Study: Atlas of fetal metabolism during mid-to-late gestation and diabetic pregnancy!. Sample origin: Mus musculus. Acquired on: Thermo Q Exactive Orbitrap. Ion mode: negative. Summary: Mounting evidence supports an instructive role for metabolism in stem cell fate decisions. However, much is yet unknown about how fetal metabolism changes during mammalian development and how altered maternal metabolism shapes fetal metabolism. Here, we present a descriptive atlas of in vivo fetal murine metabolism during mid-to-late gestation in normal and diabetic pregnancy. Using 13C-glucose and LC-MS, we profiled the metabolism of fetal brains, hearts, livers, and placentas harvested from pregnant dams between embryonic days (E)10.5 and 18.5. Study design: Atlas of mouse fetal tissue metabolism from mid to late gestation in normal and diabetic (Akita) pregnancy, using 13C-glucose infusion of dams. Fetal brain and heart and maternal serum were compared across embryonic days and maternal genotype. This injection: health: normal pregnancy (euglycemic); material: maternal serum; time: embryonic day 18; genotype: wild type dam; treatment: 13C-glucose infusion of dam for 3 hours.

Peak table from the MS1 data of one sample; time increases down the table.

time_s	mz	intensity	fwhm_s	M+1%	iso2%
614	433.0104	2.6e4	16	-	-
617	365.1182	1.1e5	17	-	-
617	182.9540	8.3e4	60	-	-
617	508.9967	8.1e4	10	-	-
617	166.9735	6.2e4	17	-	-
617	254.9352	4.5e4	17	-	-
617	94.9913	3.6e4	34	-	-
617	254.9663	3.2e4	13	-	-
617	255.0895	3.2e4	13	-	-
617	306.9963	2.5e4	14	-	-
617	186.1122	2.4e4	44	-	-
617	189.0391	2.4e4	17	-	-
617	182.9264	1.6e4	24	-	-
621	182.8977	1.1e5	37	-	-
621	79.9551	6.8e4	14	-	-
621	96.9504	5.0e4	17	-	-
621	184.8933	3.6e4	64	-	-
621	182.9955	3.2e4	44	-	-
621	426.9944	3.0e4	21	-	-
621	374.8514	2.9e4	21	-	-
621	184.9303	2.6e4	27	-	-
621	358.9538	2.6e4	20	-	-
621	171.0649	2.6e4	390	-	-
621	236.8915	2.4e4	21	-	-
621	606.9639	2.1e4	17	-	-
621	228.2034	1.8e4	37	-	-
621	129.9986	1.8e4	377	-	-
625	138.9689	5.8e5	14	-	-
625	96.9693	5.0e5	21	-	-
625	194.8549	4.2e5	14	-	-
625	194.9990	3.1e5	21	-	-
625	96.9551	2.3e5	17	-	-
625	307.0769	1.4e5	17	-	-
625	194.8893	1.4e5	14	-	-
625	254.9024	1.3e5	27	-	-
625	194.9626	9.8e4	17	-	-
625	216.9797	8.7e4	21	-	-
625	252.9133	7.8e4	17	-	-
625	96.9517	7.7e4	21	-	-
625	194.9060	7.4e4	17	-	-
625	405.0435	6.9e4	14	-	-
625	489.9649	6.2e4	14	-	-
625	256.8888	4.0e4	14	-	-
625	134.9142	3.7e4	27	-	-
625	294.8859	3.4e4	21	-	-
625	272.9033	3.4e4	14	-	-
625	352.8693	3.2e4	17	-	-
625	255.8923	3.1e4	14	-	-
625	368.0072	2.4e4	37	-	-
625	216.9417	2.3e4	21	-	-
625	454.8069	2.1e4	14	-	-
625	180.0651	2.1e4	99	-	-
625	137.0228	1.8e4	57	-	-
625	137.0258	1.7e4	176	-	-
628	174.9357	5.6e5	24	-	-
628	292.8935	4.4e5	17	-	-
628	97.9578	3.9e5	17	-	-
628	176.9152	3.9e5	17	-	-
628	254.8928	3.8e5	17	-	-
628	412.8413	2.8e5	21	-	-
628	316.8709	2.1e5	21	-	-
628	406.0131	1.7e5	21	7	-
628	330.8491	1.6e5	21	-	-
628	280.2632	1.4e5	210	-	-
628	198.9175	1.2e5	17	-	-
628	236.8824	1.0e5	17	-	-
628	182.9711	9.3e4	383	-	-
628	198.9258	8.1e4	17	-	-
628	428.8155	5.5e4	14	-	-
628	112.9593	5.0e4	400	-	-
628	374.8411	4.8e4	17	-	-
628	197.9210	4.3e4	14	-	-
628	414.8377	4.3e4	14	-	-
628	217.9073	3.7e4	21	-	-
628	178.9109	3.7e4	14	-	-
628	171.1012	3.6e4	390	-	-
628	284.2662	3.5e4	218	-	-
628	182.9735	3.4e4	377	-	-
628	98.9434	3.3e4	14	-	-
628	175.9354	3.1e4	21	-	-
628	140.9648	2.9e4	14	-	-
628	334.8591	2.9e4	14	-	-
628	196.9958	2.8e4	14	-	-
628	332.8456	2.8e4	14	-	-
628	356.8311	2.7e4	14	-	-
628	196.9122	2.6e4	14	-	-
628	414.8175	2.6e4	14	-	-
628	390.8700	2.3e4	14	-	-
628	234.8792	2.2e4	17	-	-
628	71.0123	2.1e4	380	-	-
628	505.9752	2.1e4	14	-	-
628	180.9411	2.1e4	24	-	-
628	280.8892	2.0e4	14	-	-
628	250.1437	2.0e4	41	-	-
628	269.2475	1.5e4	215	-	-
631	336.8571	4.8e5	27	-	-
631	96.9837	3.4e5	13	-	-
631	194.9579	2.8e5	17	-	-
631	369.0035	2.5e5	44	14	-
631	434.8232	2.4e5	21	-	-
